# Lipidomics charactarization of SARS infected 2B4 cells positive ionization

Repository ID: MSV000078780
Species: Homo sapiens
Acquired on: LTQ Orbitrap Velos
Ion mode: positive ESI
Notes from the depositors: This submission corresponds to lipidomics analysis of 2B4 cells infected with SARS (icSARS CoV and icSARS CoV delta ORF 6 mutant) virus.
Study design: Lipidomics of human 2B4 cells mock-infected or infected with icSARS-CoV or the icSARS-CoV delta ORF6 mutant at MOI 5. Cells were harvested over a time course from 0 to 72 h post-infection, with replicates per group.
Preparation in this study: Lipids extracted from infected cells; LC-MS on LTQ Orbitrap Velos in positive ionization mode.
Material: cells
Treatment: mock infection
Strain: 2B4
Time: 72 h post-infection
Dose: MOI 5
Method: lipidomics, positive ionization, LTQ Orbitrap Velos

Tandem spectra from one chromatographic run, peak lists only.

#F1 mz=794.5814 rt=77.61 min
184.0104 ... 1000
495.5964 ... 158
521.4300 ... 303
523.5099 ... 614
535.5187 ... 162
549.5410 ... 267
614.6514 ... 276
653.6420 ... 979
735.6217 ... 808
736.5836 ... 174

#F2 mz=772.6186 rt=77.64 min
184.0005 ... 1000
194.9737 ... 60
434.2742 ... 63
459.3072 ... 89
460.3076 ... 52
578.5985 ... 53
631.5891 ... 321
713.7029 ... 55
729.5223 ... 131
754.6446 ... 77

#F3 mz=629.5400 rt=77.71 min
163.1367 ... 44
271.1830 ... 108
341.2596 ... 1000
342.2731 ... 373
343.2983 ... 195
345.2731 ... 215
346.2910 ... 43
555.5161 ... 41
611.5160 ... 54
612.5952 ... 74

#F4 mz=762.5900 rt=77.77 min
184.0045 ... 1000
185.0255 ... 278
186.0755 ... 106
378.2936 ... 53
385.2803 ... 37
577.5557 ... 103
621.6230 ... 60
745.7547 ... 45

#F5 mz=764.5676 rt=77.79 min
184.0613 ... 187
186.0049 ... 68
378.3506 ... 138
493.5297 ... 139
521.5657 ... 145
578.6501 ... 69
623.5234 ... 1000
705.5668 ... 86
746.6110 ... 421
747.6012 ... 122

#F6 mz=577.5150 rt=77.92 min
135.0193 ... 29
151.1135 ... 29
237.2306 ... 25
239.2100 ... 192
247.1631 ... 58
265.2119 ... 363
321.2473 ... 104
503.5969 ... 65
569.0554 ... 63
577.5206 ... 1000

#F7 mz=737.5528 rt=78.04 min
263.2988 ... 1000
283.2386 ... 215
377.4028 ... 190
475.2708 ... 663
591.7521 ... 360
601.4068 ... 314
613.6494 ... 317
663.4728 ... 797
719.6362 ... 518
720.6539 ... 357

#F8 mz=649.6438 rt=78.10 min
169.0996 ... 285
225.2445 ... 222
281.2838 ... 228
309.1686 ... 217
347.3719 ... 281
365.3503 ... 436
393.4512 ... 204
593.4435 ... 376
631.5518 ... 1000
632.6724 ... 467

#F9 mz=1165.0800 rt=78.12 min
861.8812 ... 133
862.8213 ... 590
863.8103 ... 959
889.9877 ... 84
890.9396 ... 496
891.8768 ... 1000

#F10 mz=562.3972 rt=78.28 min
255.2986 ... 181
280.3518 ... 349
292.2547 ... 232
341.2350 ... 190
475.3466 ... 188
518.6677 ... 191
526.2391 ... 197
543.1168 ... 256
544.3803 ... 1000
545.4041 ... 779

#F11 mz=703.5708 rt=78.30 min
184.0489 ... 1000
339.2394 ... 41
340.3141 ... 56
364.2895 ... 159
365.2511 ... 129
605.5495 ... 23
685.5882 ... 189
686.6934 ... 25

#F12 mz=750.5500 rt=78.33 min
359.3163 ... 78
361.2745 ... 210
364.2540 ... 1000
387.2677 ... 515
390.2582 ... 584
392.3186 ... 232
609.6528 ... 220
626.6815 ... 110
707.5410 ... 104
732.4390 ... 408

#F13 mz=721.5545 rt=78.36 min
184.0729 ... 1000
185.1317 ... 169
469.1635 ... 78
580.6777 ... 66
595.4413 ... 353
597.7190 ... 93
606.4080 ... 379
661.4913 ... 247
703.6135 ... 115
704.6041 ... 184

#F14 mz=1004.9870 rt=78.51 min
525.4100 ... 234
530.2621 ... 520
575.8509 ... 1000
723.9022 ... 278
732.4248 ... 265
758.6954 ... 371
764.4321 ... 523
901.6046 ... 327
977.8805 ... 225
987.6097 ... 761

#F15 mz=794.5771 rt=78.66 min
184.0295 ... 1000
495.5626 ... 156
521.5198 ... 268
523.5016 ... 625
535.5091 ... 229
549.4897 ... 316
614.6680 ... 217
653.5854 ... 917
735.5582 ... 809
776.6426 ... 164

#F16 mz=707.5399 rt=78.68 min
184.0065 ... 1000
185.0513 ... 185
561.5388 ... 34
580.4631 ... 28
583.4601 ... 88
592.6459 ... 32
602.6885 ... 21
609.6944 ... 48
673.6159 ... 28
707.5344 ... 153

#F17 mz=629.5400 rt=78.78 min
267.2829 ... 61
271.1857 ... 61
289.2907 ... 78
327.3196 ... 39
341.2799 ... 1000
342.2980 ... 357
343.3159 ... 203
345.2668 ... 248
611.6555 ... 60
612.5150 ... 51

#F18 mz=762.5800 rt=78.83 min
184.0062 ... 1000
185.0170 ... 309
185.9874 ... 92
378.3890 ... 32
577.6179 ... 143
621.5277 ... 81
622.5604 ... 20
719.5469 ... 34
744.7601 ... 53

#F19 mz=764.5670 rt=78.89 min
184.0669 ... 273
339.4067 ... 108
378.2810 ... 250
387.3262 ... 174
465.3785 ... 87
493.3798 ... 165
521.4998 ... 115
623.5931 ... 1000
746.6841 ... 113
747.6001 ... 95

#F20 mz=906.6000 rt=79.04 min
287.0696 ... 325
577.4969 ... 460
599.2463 ... 269
605.6840 ... 1000
633.6658 ... 629
646.5117 ... 483
664.6130 ... 278
770.7057 ... 471
821.6340 ... 830
889.8693 ... 597

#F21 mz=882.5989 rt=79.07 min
283.0152 ... 388
287.0360 ... 287
580.8015 ... 181
599.5436 ... 486
600.5589 ... 605
622.5627 ... 1000
623.4871 ... 168
625.5409 ... 256
864.6414 ... 219
865.3595 ... 216

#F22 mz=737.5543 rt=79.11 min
263.2881 ... 1000
319.2697 ... 186
475.2963 ... 420
583.6209 ... 183
591.6647 ... 379
608.4976 ... 184
611.4279 ... 274
613.6203 ... 572
663.5817 ... 345
719.7765 ... 248

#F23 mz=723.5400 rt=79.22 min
360.2861 ... 77
364.3104 ... 166
365.2146 ... 174
597.4245 ... 135
599.5634 ... 1000
600.5397 ... 51
664.6029 ... 134
680.6479 ... 66
705.7686 ... 122
706.5515 ... 111

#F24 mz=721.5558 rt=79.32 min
184.0066 ... 1000
185.0491 ... 137
469.2792 ... 75
595.3561 ... 501
596.1985 ... 54
597.5718 ... 52
606.4014 ... 234
661.5248 ... 56
686.5058 ... 70
704.4627 ... 354

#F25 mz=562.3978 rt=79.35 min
279.3278 ... 176
298.3478 ... 138
459.3210 ... 198
465.5030 ... 170
502.7899 ... 246
520.3276 ... 127
526.9194 ... 374
535.2951 ... 391
544.5284 ... 1000
545.4469 ... 307

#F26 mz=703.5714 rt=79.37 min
184.0308 ... 1000
339.2477 ... 37
340.2373 ... 34
364.2273 ... 141
365.2302 ... 121
685.5843 ... 187

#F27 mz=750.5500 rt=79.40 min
359.3109 ... 69
361.2354 ... 138
364.2379 ... 1000
365.2823 ... 110
387.2585 ... 454
390.2446 ... 732
392.3860 ... 234
609.6585 ... 240
707.5726 ... 91
732.5150 ... 356

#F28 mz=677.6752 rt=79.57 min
184.1129 ... 338
253.2748 ... 417
309.3156 ... 276
337.3547 ... 571
617.5090 ... 444
621.4966 ... 808
633.9709 ... 206
659.5359 ... 295
660.5129 ... 1000
661.5615 ... 349

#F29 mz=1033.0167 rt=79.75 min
359.6670 ... 126
422.1100 ... 129
687.8458 ... 152
780.6393 ... 198
864.7608 ... 532
865.4559 ... 125
897.5052 ... 188
931.8251 ... 190
947.9635 ... 437
948.6688 ... 1000

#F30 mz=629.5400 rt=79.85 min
163.0896 ... 43
267.1828 ... 61
271.1869 ... 95
289.3316 ... 47
341.2672 ... 1000
342.2564 ... 360
343.2629 ... 158
345.2689 ... 208
611.6552 ... 41
629.5439 ... 314

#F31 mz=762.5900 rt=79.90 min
184.0208 ... 1000
185.0472 ... 382
186.0143 ... 104
378.4029 ... 42
476.4139 ... 22
506.3881 ... 32
577.5280 ... 173
621.6592 ... 73
719.4456 ... 43
745.6580 ... 25

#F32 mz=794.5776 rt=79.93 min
184.0324 ... 1000
459.3179 ... 205
495.5126 ... 176
521.5964 ... 250
523.5471 ... 774
549.5793 ... 342
653.5914 ... 681
735.6046 ... 790
777.5866 ... 177
794.5862 ... 458

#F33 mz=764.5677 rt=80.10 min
184.0649 ... 317
378.3126 ... 270
387.2574 ... 140
493.4541 ... 193
521.5416 ... 103
623.5773 ... 1000
704.9762 ... 118
705.6670 ... 114
746.3918 ... 119
747.5264 ... 153

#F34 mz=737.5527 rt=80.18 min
184.0804 ... 128
245.2129 ... 138
263.3201 ... 1000
475.3235 ... 347
591.7101 ... 271
601.6322 ... 161
613.6628 ... 224
663.6874 ... 743
697.6480 ... 117
719.7465 ... 304

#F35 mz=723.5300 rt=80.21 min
359.2925 ... 38
364.3026 ... 104
365.3156 ... 103
414.9324 ... 39
577.5984 ... 80
599.5576 ... 1000
600.4182 ... 70
664.5526 ... 244
705.7164 ... 126
706.6185 ... 164

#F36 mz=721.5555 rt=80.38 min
184.0029 ... 1000
185.0170 ... 156
469.3721 ... 63
580.4285 ... 54
595.2950 ... 638
597.4601 ... 132
605.8873 ... 73
606.5356 ... 503
661.4812 ... 156
704.4835 ... 174

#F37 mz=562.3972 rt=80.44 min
252.1927 ... 180
255.1997 ... 237
280.3155 ... 145
282.8583 ... 112
469.3781 ... 117
475.1820 ... 156
532.7043 ... 278
544.6373 ... 1000
545.4362 ... 444
553.9770 ... 387

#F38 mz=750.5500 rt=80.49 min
359.2722 ... 63
361.3140 ... 237
364.2535 ... 1000
387.3961 ... 568
390.2656 ... 666
392.3928 ... 225
609.5208 ... 151
626.5800 ... 87
707.5980 ... 53
732.5716 ... 256

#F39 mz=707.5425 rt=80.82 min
184.0200 ... 1000
185.0244 ... 250
249.2465 ... 43
469.5159 ... 37
561.6245 ... 83
581.5181 ... 95
583.5504 ... 98
592.3579 ... 39
606.6357 ... 41
689.8268 ... 46

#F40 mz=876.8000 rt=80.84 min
575.5860 ... 41
577.5137 ... 1000
579.5876 ... 28
603.5670 ... 383
605.4734 ... 59
858.6128 ... 22
859.7532 ... 156

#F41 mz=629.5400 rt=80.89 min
145.0484 ... 29
173.1411 ... 31
175.1384 ... 25
271.2657 ... 102
289.2893 ... 41
341.2936 ... 1000
342.3861 ... 380
343.3315 ... 174
345.2366 ... 239
555.6129 ... 27

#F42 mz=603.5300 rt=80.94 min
151.1504 ... 55
247.2323 ... 152
263.2615 ... 56
265.1951 ... 682
319.2908 ... 76
321.3349 ... 204
341.3143 ... 255
529.5657 ... 99
585.5396 ... 60
603.5214 ... 1000

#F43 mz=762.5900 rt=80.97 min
184.0116 ... 1000
185.0133 ... 276
185.9657 ... 79
378.3474 ... 47
577.5388 ... 111
621.7137 ... 42
719.5045 ... 43
744.7438 ... 46

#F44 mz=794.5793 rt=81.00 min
184.0007 ... 722
457.1573 ... 196
459.3815 ... 246
521.5179 ... 401
523.5640 ... 666
549.5573 ... 182
614.7207 ... 182
653.5449 ... 1000
735.6124 ... 845
777.6893 ... 304

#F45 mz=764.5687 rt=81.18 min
184.0526 ... 138
378.3538 ... 119
387.3755 ... 79
493.5185 ... 159
507.5522 ... 87
521.5073 ... 71
623.5274 ... 1000
705.6095 ... 104
721.5599 ... 91
746.7815 ... 121

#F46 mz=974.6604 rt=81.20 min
577.6012 ... 623
627.6736 ... 910
655.6385 ... 729
691.4438 ... 514
703.8505 ... 1000
799.6243 ... 656
813.7916 ... 535
843.5756 ... 531
905.2059 ... 543
911.9822 ... 561

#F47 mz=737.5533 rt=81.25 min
263.2498 ... 1000
419.3992 ... 170
519.3573 ... 146
591.6631 ... 420
601.6756 ... 184
613.6551 ... 262
663.5482 ... 631
695.5311 ... 260
719.6285 ... 309
720.3956 ... 137

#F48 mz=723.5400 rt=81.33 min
364.2604 ... 133
365.3355 ... 102
577.5847 ... 75
599.6006 ... 1000
600.6509 ... 64
625.5917 ... 78
663.5878 ... 68
664.5719 ... 81
705.5860 ... 84
706.4951 ... 158

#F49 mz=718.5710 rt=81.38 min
184.0095 ... 1000
478.3001 ... 22
575.4976 ... 39
577.6155 ... 974
601.2865 ... 33
620.4780 ... 24
700.7753 ... 119

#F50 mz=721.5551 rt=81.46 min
183.9740 ... 1000
185.0379 ... 279
497.1631 ... 52
595.4007 ... 598
596.4517 ... 85
597.5115 ... 318
606.4149 ... 346
636.4502 ... 53
661.5364 ... 440
704.4077 ... 410

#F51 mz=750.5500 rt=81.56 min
361.2796 ... 187
364.2355 ... 1000
365.1357 ... 117
387.2736 ... 522
390.3309 ... 819
392.2722 ... 254
609.5870 ... 247
626.5244 ... 109
707.5183 ... 109
732.6667 ... 333

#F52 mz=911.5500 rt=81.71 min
282.9813 ... 274
285.1309 ... 39
287.1333 ... 31
627.6646 ... 24
629.5747 ... 172
649.6306 ... 93
650.5640 ... 76
651.5532 ... 1000
669.5977 ... 38
826.6718 ... 41

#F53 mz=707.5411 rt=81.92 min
184.0096 ... 1000
185.0601 ... 192
186.0533 ... 40
581.3715 ... 96
583.5778 ... 131
592.5229 ... 69
609.3643 ... 44
651.4993 ... 45
689.7225 ... 121
690.4807 ... 80

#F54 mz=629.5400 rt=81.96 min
189.2444 ... 52
267.3286 ... 50
271.2861 ... 127
289.3120 ... 62
341.2897 ... 1000
342.3553 ... 395
343.3208 ... 169
345.2435 ... 188
555.5710 ... 30
612.4276 ... 38

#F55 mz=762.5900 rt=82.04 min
183.9946 ... 1000
185.0304 ... 319
185.9989 ... 96
378.2968 ... 40
577.5596 ... 146
621.5521 ... 56
744.7881 ... 25

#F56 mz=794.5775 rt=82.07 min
184.0368 ... 985
459.2679 ... 277
521.5064 ... 436
523.6085 ... 1000
535.5074 ... 235
549.5742 ... 333
551.6211 ... 147
653.5380 ... 760
735.6263 ... 574
777.6994 ... 141

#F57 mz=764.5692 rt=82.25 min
183.9133 ... 357
378.4589 ... 129
493.4774 ... 215
507.5563 ... 98
547.6752 ... 83
584.5031 ... 81
623.5948 ... 1000
705.6406 ... 241
746.7760 ... 303
747.8295 ... 120

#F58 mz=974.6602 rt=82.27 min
369.9814 ... 321
627.7225 ... 476
655.7595 ... 1000
703.5738 ... 411
791.6114 ... 560
843.7095 ... 697
857.8085 ... 339
889.8210 ... 418
939.9359 ... 247
949.3203 ... 391

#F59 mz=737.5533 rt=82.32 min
265.2770 ... 250
437.5090 ... 285
475.2703 ... 477
591.7311 ... 413
601.6954 ... 298
613.6116 ... 288
663.4729 ... 849
677.5300 ... 414
719.7098 ... 1000
720.5793 ... 661

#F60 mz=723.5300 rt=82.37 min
357.2819 ... 43
364.2928 ... 122
597.2964 ... 40
599.5228 ... 1000
600.5371 ... 38
625.6125 ... 96
664.5524 ... 93
705.6169 ... 140
706.4246 ... 179
723.5371 ... 270

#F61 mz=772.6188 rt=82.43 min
184.0136 ... 1000
433.2849 ... 94
459.2974 ... 217
460.2925 ... 103
600.5629 ... 110
631.6326 ... 310
713.5897 ... 84
729.6149 ... 430
754.5986 ... 102
755.6621 ... 113

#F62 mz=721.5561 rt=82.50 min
183.9689 ... 1000
185.0173 ... 136
249.1446 ... 42
381.3602 ... 39
595.3604 ... 694
596.2430 ... 84
597.5121 ... 74
606.4211 ... 619
661.5179 ... 124
704.5233 ... 224

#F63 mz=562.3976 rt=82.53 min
278.1290 ... 214
280.2669 ... 297
390.3861 ... 365
414.4158 ... 220
436.9211 ... 242
515.3983 ... 253
540.4943 ... 340
544.6647 ... 902
545.4021 ... 1000
546.1876 ... 249

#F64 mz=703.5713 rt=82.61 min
184.0077 ... 1000
184.8764 ... 34
339.3230 ... 37
340.3206 ... 51
364.3178 ... 157
365.3057 ... 108
685.5458 ... 175
695.1613 ... 46
703.5748 ... 49

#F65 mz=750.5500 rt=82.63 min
184.0879 ... 81
359.2021 ... 111
361.1726 ... 170
364.2321 ... 1000
387.1929 ... 579
390.3462 ... 751
392.3110 ... 271
609.6178 ... 225
707.6559 ... 102
732.6053 ... 623

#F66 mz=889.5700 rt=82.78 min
283.0856 ... 392
283.9781 ... 203
487.4289 ... 114
589.5844 ... 114
590.6878 ... 119
628.6920 ... 116
629.6262 ... 490
758.6382 ... 1000
804.7055 ... 349
872.9690 ... 122

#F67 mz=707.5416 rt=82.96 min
184.0233 ... 1000
185.1404 ... 153
561.5952 ... 42
581.3397 ... 55
583.6072 ... 101
592.2013 ... 84
606.5195 ... 58
689.7004 ... 56
690.7473 ... 34
707.5346 ... 286

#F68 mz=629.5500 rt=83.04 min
267.3147 ... 58
271.2256 ... 101
327.3065 ... 34
341.3054 ... 1000
342.3653 ... 275
343.3148 ... 199
345.2433 ... 173
346.2657 ... 29
555.7482 ... 31
612.4927 ... 41

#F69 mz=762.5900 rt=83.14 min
184.0362 ... 1000
185.0233 ... 236
186.0739 ... 110
378.3770 ... 43
385.3145 ... 26
479.3629 ... 25
577.5862 ... 171
621.5195 ... 44
744.6292 ... 50
762.6006 ... 144

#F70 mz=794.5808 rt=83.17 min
184.0585 ... 1000
457.3182 ... 174
459.3217 ... 206
521.5540 ... 367
523.4902 ... 832
535.5812 ... 204
549.5202 ... 430
551.6545 ... 144
653.7012 ... 993
735.6388 ... 737

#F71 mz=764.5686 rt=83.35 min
184.0816 ... 306
378.3374 ... 87
387.2930 ... 53
493.4995 ... 125
507.4783 ... 93
521.5665 ... 90
623.5427 ... 1000
705.5228 ... 63
746.5843 ... 107
747.8738 ... 56

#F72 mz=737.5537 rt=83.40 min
263.2226 ... 1000
400.3132 ... 99
475.3850 ... 148
591.5646 ... 135
601.4812 ... 123
613.6363 ... 153
663.4940 ... 205
678.7167 ... 118
719.6025 ... 151
720.5651 ... 135

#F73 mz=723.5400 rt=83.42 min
249.2712 ... 88
364.3037 ... 46
365.2996 ... 85
444.0950 ... 59
577.7159 ... 38
599.6011 ... 1000
664.5505 ... 128
681.6439 ... 39
705.5882 ... 87
706.5266 ... 173

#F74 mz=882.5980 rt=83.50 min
283.0087 ... 453
286.9499 ... 465
581.7892 ... 483
599.5641 ... 933
600.4907 ... 518
621.4981 ... 347
622.5825 ... 1000
623.5773 ... 314
625.5256 ... 337
865.6279 ... 397

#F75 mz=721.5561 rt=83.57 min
184.0775 ... 1000
185.0806 ... 319
228.2157 ... 66
469.2650 ... 99
595.4683 ... 873
597.5880 ... 254
606.4661 ... 401
661.5637 ... 245
703.5732 ... 117
704.4984 ... 164

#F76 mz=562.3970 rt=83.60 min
251.1965 ... 188
255.2576 ... 260
292.3424 ... 172
355.2233 ... 176
403.1222 ... 175
427.3125 ... 153
502.1243 ... 161
503.3321 ... 159
544.5142 ... 1000
545.4706 ... 200

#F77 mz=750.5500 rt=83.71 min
184.1053 ... 75
361.2736 ... 107
364.2321 ... 1000
365.1755 ... 90
387.3610 ... 535
390.3416 ... 637
392.3407 ... 288
609.5562 ... 110
626.5837 ... 75
732.5205 ... 324

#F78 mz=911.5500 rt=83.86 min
282.9620 ... 372
284.0896 ... 30
627.5660 ... 29
628.8333 ... 37
629.6211 ... 141
649.7816 ... 48
650.5004 ... 105
651.5446 ... 1000
669.6400 ... 37
893.6429 ... 29

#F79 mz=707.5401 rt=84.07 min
184.0423 ... 1000
185.1104 ... 229
479.5280 ... 34
566.6276 ... 43
580.3883 ... 78
581.4297 ... 172
592.5480 ... 39
647.2772 ... 35
689.6295 ... 37
690.6442 ... 38

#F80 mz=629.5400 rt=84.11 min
163.1367 ... 28
267.2574 ... 39
271.2824 ... 106
289.3191 ... 70
341.2772 ... 1000
342.3032 ... 326
343.2825 ... 195
345.2566 ... 242
611.4488 ... 34
612.5283 ... 47

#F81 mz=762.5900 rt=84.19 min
183.9890 ... 1000
185.0632 ... 312
186.0052 ... 104
378.2472 ... 21
577.5377 ... 142
578.3926 ... 37
621.5317 ... 95
744.6132 ... 28

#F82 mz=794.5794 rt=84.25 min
183.9772 ... 1000
459.3151 ... 399
521.4224 ... 444
523.4556 ... 718
537.6362 ... 169
549.5251 ... 590
551.5332 ... 134
653.5240 ... 701
735.6130 ... 563
736.6314 ... 138

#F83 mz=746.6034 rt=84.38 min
184.0156 ... 1000
184.9805 ... 41
605.5781 ... 699
703.4702 ... 105
729.6192 ... 32
746.5960 ... 75

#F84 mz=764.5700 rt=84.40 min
184.0558 ... 238
334.1343 ... 109
378.3937 ... 107
493.4727 ... 194
521.5490 ... 102
609.6139 ... 72
623.5436 ... 1000
705.6028 ... 100
721.6179 ... 158
747.1884 ... 260

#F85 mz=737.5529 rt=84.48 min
263.1933 ... 1000
301.3101 ... 131
319.3833 ... 136
464.2837 ... 134
475.2733 ... 174
602.6235 ... 136
613.6867 ... 261
663.4625 ... 186
705.4841 ... 131
719.6959 ... 410

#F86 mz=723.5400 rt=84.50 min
360.2620 ... 62
364.2932 ... 105
365.2237 ... 153
577.6422 ... 90
599.5294 ... 1000
625.6144 ... 72
664.3215 ... 113
681.5082 ... 66
705.7401 ... 102
706.5566 ... 249

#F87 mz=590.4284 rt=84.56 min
307.2426 ... 68
308.2316 ... 82
335.2274 ... 29
447.2734 ... 36
522.2849 ... 42
530.6348 ... 54
555.3140 ... 42
572.4308 ... 77
573.4989 ... 1000
574.4976 ... 39

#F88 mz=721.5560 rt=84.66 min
184.0270 ... 1000
185.0794 ... 102
595.3612 ... 849
597.5446 ... 107
606.5245 ... 446
623.6343 ... 55
624.6697 ... 50
661.5398 ... 217
662.9612 ... 54
704.5983 ... 434

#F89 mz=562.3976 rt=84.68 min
237.2595 ... 265
280.2702 ... 420
413.3829 ... 208
434.0261 ... 404
436.9116 ... 242
445.4792 ... 207
464.5432 ... 313
502.8309 ... 504
544.5298 ... 1000
545.5828 ... 477

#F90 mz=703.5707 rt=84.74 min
184.0052 ... 1000
340.3699 ... 27
364.2622 ... 127
365.2681 ... 111
605.5830 ... 34
685.6424 ... 229

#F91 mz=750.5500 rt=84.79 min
361.3681 ... 91
364.2222 ... 1000
387.2483 ... 398
390.2622 ... 625
392.3578 ... 268
609.5645 ... 100
626.6262 ... 108
707.6779 ... 75
732.5428 ... 303
750.5390 ... 89

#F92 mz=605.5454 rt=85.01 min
135.1020 ... 24
165.1923 ... 24
247.2149 ... 69
249.2433 ... 29
265.2267 ... 332
266.2608 ... 47
267.2057 ... 137
321.2295 ... 81
531.5412 ... 50
605.5497 ... 1000

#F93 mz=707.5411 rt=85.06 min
184.0111 ... 1000
185.0354 ... 280
561.5469 ... 40
571.9195 ... 41
581.4246 ... 128
583.7857 ... 78
647.5836 ... 32
689.5910 ... 109
690.6140 ... 33
696.0048 ... 61

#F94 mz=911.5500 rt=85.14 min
282.9771 ... 418
286.9687 ... 24
627.3082 ... 30
629.6692 ... 140
649.6560 ... 29
650.6543 ... 78
651.5575 ... 1000
669.6853 ... 47
872.9897 ... 22

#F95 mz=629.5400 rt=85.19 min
145.0260 ... 42
267.3339 ... 43
271.2195 ... 69
289.2758 ... 123
339.2362 ... 48
341.2662 ... 1000
342.2592 ... 339
343.2901 ... 236
345.2417 ... 312
612.5762 ... 47

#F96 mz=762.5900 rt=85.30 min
184.0096 ... 1000
184.9958 ... 264
185.9623 ... 148
378.3782 ... 35
475.9302 ... 22
577.5574 ... 195
621.6927 ... 36
719.5330 ... 37
744.6609 ... 39

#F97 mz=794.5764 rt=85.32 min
183.9860 ... 1000
457.3604 ... 211
459.3086 ... 201
521.5465 ... 300
523.4928 ... 660
535.5090 ... 157
549.6120 ... 252
653.5904 ... 820
735.5741 ... 591
777.5735 ... 213

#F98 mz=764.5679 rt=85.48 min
184.0232 ... 218
184.9413 ... 108
378.2938 ... 230
493.4310 ... 215
521.3965 ... 104
524.4193 ... 98
623.5630 ... 1000
705.4581 ... 291
746.7985 ... 374
747.5912 ... 137

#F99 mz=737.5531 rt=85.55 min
184.0308 ... 225
263.1860 ... 1000
475.2562 ... 289
583.5695 ... 193
602.4686 ... 216
613.5601 ... 433
663.4735 ... 442
695.5313 ... 411
719.4066 ... 307
720.5285 ... 240

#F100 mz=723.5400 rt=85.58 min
249.1594 ... 73
364.2507 ... 108
599.5614 ... 1000
600.6115 ... 64
608.4729 ... 57
625.6037 ... 119
664.6323 ... 145
680.6479 ... 80
705.7009 ... 103
706.5927 ... 212
